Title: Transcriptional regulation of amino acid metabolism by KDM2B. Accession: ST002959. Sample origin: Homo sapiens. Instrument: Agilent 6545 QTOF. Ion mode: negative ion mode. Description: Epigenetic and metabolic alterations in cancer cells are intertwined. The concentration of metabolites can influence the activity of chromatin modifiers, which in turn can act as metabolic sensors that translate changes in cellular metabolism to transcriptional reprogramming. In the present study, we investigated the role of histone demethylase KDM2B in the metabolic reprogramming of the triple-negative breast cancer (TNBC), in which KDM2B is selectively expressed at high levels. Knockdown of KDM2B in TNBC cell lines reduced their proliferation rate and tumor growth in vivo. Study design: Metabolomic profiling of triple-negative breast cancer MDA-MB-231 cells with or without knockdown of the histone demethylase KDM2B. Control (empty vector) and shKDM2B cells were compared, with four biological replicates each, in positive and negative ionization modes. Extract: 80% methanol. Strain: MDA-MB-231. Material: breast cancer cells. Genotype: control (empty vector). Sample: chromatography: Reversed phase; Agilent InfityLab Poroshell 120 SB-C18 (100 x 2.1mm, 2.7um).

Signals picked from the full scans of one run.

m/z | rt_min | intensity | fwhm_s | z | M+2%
242.985 | 10.40 | 3.7e4 | 5 | - | -
1172.595 | 10.41 | 6.1e4 | 3 | 2 | -
157.015 | 10.41 | 4.2e4 | 6 | - | -
399.010 | 10.42 | 1.2e5 | 191 | - | -
265.010 | 10.42 | 6.6e4 | 9 | - | -
189.035 | 10.43 | 4.0e4 | 3 | - | -
259.118 | 10.45 | 4.3e4 | 10 | - | -
157.050 | 10.45 | 3.7e4 | 25 | - | -
245.103 | 10.47 | 1.8e5 | 5 | - | -
201.113 | 10.48 | 8.7e4 | 7 | - | -
787.413 | 10.49 | 3.9e4 | 4 | 2 | -
769.423 | 10.50 | 1.2e5 | 4 | 2 | -
1100.525 | 10.50 | 5.0e4 | 4 | 2 | -
375.166 | 10.54 | 1.9e5 | 4 | 1 | -
992.775 | 10.56 | 3.8e4 | 4 | - | -
324.993 | 10.58 | 6.4e4 | 6 | - | -
331.002 | 10.58 | 5.9e4 | 14 | - | -
207.029 | 10.58 | 3.9e4 | 10 | - | -
189.931 | 10.60 | 5.1e4 | 25 | - | -
343.022 | 10.60 | 3.8e4 | 66 | - | -
273.017 | 10.61 | 3.0e5 | 226 | - | -
164.835 | 10.61 | 1.0e5 | 19 | - | -
180.899 | 10.62 | 1.1e5 | 43 | - | -
258.171 | 10.62 | 8.3e4 | 4 | - | -
317.007 | 10.62 | 5.5e4 | 5 | - | -
281.005 | 10.67 | 5.0e4 | 52 | - | -
287.032 | 10.67 | 1.0e5 | 46 | - | -
301.012 | 10.67 | 9.9e4 | 19 | - | -
192.928 | 10.67 | 9.6e4 | 43 | - | -
353.024 | 10.67 | 8.7e4 | 37 | - | -
188.932 | 10.67 | 5.6e4 | 16 | - | -
511.133 | 10.67 | 4.6e4 | 3 | 1 | -
329.160 | 10.67 | 4.0e4 | 14 | - | -
257.003 | 10.67 | 3.6e4 | 25 | - | -
229.144 | 10.68 | 1.6e5 | 5 | - | -
365.025 | 10.68 | 9.5e4 | 62 | - | -
317.023 | 10.68 | 6.2e4 | 4 | - | -
680.317 | 10.68 | 4.9e4 | 3 | 2 | -
664.866 | 10.71 | 4.1e4 | 4 | 2 | -
475.183 | 10.73 | 9.6e4 | 5 | 1 | -
